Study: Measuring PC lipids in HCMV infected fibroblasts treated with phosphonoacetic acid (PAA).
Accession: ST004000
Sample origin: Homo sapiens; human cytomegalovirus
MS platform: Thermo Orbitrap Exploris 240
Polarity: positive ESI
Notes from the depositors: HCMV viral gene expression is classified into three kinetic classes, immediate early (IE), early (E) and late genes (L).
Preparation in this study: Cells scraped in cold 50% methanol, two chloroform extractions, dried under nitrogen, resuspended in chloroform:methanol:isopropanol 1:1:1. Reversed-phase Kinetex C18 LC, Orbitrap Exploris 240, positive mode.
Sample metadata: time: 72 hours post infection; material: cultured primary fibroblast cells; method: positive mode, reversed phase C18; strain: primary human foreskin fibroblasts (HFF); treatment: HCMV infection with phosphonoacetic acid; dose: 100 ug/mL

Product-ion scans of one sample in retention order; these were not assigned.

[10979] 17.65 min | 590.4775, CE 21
102.1277:999 244.8069:236 485.5829:176

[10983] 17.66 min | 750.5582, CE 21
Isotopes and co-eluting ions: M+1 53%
88.1120:999 89.1153:10 551.3275:13 663.4540:13 750.5579:573

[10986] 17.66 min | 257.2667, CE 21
54.9058:9 88.0760:8 155.1615:8 178.9669:10 184.1918:8 195.0121:32 196.0050:17 203.8602:8 257.2669:999

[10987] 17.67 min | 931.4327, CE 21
113.1171:845 116.8937:838 165.8787:906 168.8154:823 199.0600:727 270.2632:821 377.1241:999 391.2253:912 559.3368:951 594.5233:940 676.8462:961

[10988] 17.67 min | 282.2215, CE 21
150.1094:37 186.1626:40 197.9468:38 202.0884:49 282.2219:999

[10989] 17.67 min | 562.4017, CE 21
60.9032:228 81.1177:208 88.1120:999 104.1110:207 415.6793:213 425.8334:219 562.4020:466

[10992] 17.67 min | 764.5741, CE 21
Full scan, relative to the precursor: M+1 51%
102.1277:999 663.4551:12 764.5741:350

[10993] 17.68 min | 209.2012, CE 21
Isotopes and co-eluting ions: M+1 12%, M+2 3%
149.0233:36 209.2010:999

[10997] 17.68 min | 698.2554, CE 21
74.0965:296 86.9104:259 102.1279:266 107.0423:247 149.0454:260 216.2735:305 221.0837:333 268.8836:244 369.1199:396 692.3169:249 698.2538:999

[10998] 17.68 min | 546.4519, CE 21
84.1097:275 156.1384:999 251.0344:293 316.3056:323 471.4227:387

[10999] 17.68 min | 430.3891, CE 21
60.0808:154 91.9123:65 128.0735:75 158.9639:999 169.7906:68 176.9325:68 241.9019:80 285.1853:74 320.8589:70 392.1944:65 430.3905:142

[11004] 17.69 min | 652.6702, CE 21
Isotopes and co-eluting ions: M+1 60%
88.1120:999 171.9414:59 263.8074:73 291.7904:66 330.0589:74 565.5723:68 593.6005:71 652.6700:263

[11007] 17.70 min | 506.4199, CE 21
64.9866:570 102.1277:999 116.1071:686 146.1168:490 160.8573:496 187.9434:617 204.0450:558 261.9336:616 267.7521:542 295.2899:628 300.3036:653 359.1432:494

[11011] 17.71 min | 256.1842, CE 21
125.1074:7 194.0092:46 256.1839:999

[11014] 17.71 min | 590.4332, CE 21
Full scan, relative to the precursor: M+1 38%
69.0136:119 75.9055:146 102.1276:999 189.1804:128 224.0325:153 454.8040:146 544.0123:131 590.4288:229

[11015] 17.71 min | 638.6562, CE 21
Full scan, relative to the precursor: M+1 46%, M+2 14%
73.9048:148 88.0611:134 101.1340:129 102.1276:999 103.1311:188 119.0618:134 197.0159:153 209.9055:149 231.2128:159 244.0029:167 250.7701:160 298.1522:129 538.5369:186

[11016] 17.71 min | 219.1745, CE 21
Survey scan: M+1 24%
80.0849:20 193.0555:21 219.1743:999

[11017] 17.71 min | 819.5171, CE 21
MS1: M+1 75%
100.9807:558 102.0856:505 117.9932:498 156.1746:999 204.8530:652 214.1590:606 271.0995:502 337.8624:570 395.9137:560 487.2557:579 539.6016:570

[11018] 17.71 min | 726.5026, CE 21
101.1233:191 102.1275:999 104.1022:195 148.1238:204 398.4788:200 454.0121:181 646.7260:209 726.4997:282

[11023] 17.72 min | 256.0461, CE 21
125.1073:93 174.1060:74 194.0093:550 256.0461:999

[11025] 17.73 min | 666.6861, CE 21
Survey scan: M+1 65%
102.1277:999 129.0608:52 168.1688:48 179.9578:44 180.8127:44 250.0465:52 340.3698:49 372.8805:56 426.0184:52 553.3335:91 565.5656:170 596.7750:53 666.6890:242

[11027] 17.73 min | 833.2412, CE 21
121.1612:258 170.1896:334 172.1698:999 202.0665:550 355.0700:947 357.0680:515 478.3282:321 625.0314:300

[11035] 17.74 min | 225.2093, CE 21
88.1122:162 100.1120:911 102.1278:999 143.1180:114

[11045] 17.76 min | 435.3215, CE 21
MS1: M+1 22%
51.6102:276 52.6206:285 56.4466:250 77.2137:256 91.1291:276 106.2141:279 107.1764:313 107.1814:309 126.4853:262 159.7392:242 163.2243:274 210.6013:259 221.1619:279 358.5841:245 435.3256:999

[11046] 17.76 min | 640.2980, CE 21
82.8817:193 102.1277:999 102.1384:151 105.9921:158 140.1161:182 225.8362:153 276.3198:159 312.8618:192 429.7488:161 538.5392:213

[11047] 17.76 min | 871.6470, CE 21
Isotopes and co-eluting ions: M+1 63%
117.9567:136 128.0384:115 209.2015:999 314.0501:122 353.8723:147 405.8442:120 441.7106:134 543.2044:140 623.8405:128

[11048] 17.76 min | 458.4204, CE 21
63.9438:802 84.9017:859 88.1121:999 118.0261:880 159.1650:796 218.9032:804

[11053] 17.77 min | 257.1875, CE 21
53.0251:9 194.0097:13 195.0126:31 196.0055:11 257.1876:999

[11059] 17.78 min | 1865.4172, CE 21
158.6624:846 209.7783:837 337.6849:879 440.8828:823 519.8246:936 623.6611:982 628.8940:840 785.6078:834 1651.5845:999

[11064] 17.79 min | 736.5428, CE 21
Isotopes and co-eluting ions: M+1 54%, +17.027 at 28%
96.8552:23 216.8722:26 495.2654:42 539.4780:27 551.3267:75 607.3898:107 624.9904:27 663.4537:122 676.2971:26 686.3446:29 697.1548:25 736.5425:999

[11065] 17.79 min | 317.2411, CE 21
102.1277:999 230.1328:88 264.0785:90

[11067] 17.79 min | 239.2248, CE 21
89.0596:117 102.1277:999 117.0333:83 158.1704:73

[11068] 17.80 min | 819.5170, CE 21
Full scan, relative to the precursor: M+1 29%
133.0858:934 401.4641:942 519.8671:888 641.0930:999 727.8568:909

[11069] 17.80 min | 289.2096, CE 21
55.9994:156 82.9347:126 88.1120:999 125.0510:136 276.0663:130

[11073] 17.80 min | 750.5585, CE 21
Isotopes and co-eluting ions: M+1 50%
88.1120:999 551.3262:11 663.4545:12 750.5577:542

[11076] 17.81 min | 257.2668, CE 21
195.0125:25 196.0054:18 257.2669:999

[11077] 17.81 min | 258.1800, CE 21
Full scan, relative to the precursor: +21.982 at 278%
152.1696:32 188.0174:40 196.0052:103 209.2132:34 212.9325:32 226.1317:30 258.1787:999

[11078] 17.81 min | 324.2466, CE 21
125.1073:233 207.1854:475 212.7980:89 265.9125:95 324.2465:999

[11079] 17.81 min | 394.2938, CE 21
51.0314:256 78.0896:261 147.1717:280 149.0234:541 150.0275:328 151.0288:306 209.1175:999 314.0144:228 349.8157:280

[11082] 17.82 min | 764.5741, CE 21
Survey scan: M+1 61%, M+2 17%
102.1277:999 607.3900:12 663.4530:14 764.5738:367

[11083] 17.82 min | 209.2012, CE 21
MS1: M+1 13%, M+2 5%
149.0232:35 209.2010:999

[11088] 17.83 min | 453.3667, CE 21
60.0807:999 69.0408:581 149.1924:675 178.0529:635 310.8842:658 363.7906:774 439.8431:722 446.4731:683

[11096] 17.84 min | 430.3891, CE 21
60.0809:300 64.9774:159 158.9639:999 160.0362:71 232.1812:70 239.0687:71 312.7754:82 350.2877:71 430.3877:80

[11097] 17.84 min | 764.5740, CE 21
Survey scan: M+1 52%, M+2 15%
102.1277:999 103.1314:341 103.8770:105 568.5333:117 605.0309:130 741.9134:126

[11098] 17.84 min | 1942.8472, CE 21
192.5686:950 202.0894:804 221.0970:841 257.6599:807 277.7521:963 368.3178:934 527.5005:953 552.4626:999 617.6021:948

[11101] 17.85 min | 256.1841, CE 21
125.1073:6 194.0092:40 256.1840:999

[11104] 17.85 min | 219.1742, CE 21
58.0120:21 148.8546:19 177.0906:36 187.0486:23 219.1743:999

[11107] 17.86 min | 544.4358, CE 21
78.0778:576 201.9436:524 220.2183:581 227.0835:999

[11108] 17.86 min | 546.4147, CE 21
118.9330:479 156.1384:999 367.9059:408 425.9175:479 472.8637:418

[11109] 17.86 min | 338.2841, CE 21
256.2634:806 303.3044:96 321.3157:165 338.2860:999

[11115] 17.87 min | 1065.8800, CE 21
141.8572:786 191.9131:880 195.1301:855 447.7633:899 651.6390:898 690.5068:951 1036.4343:999
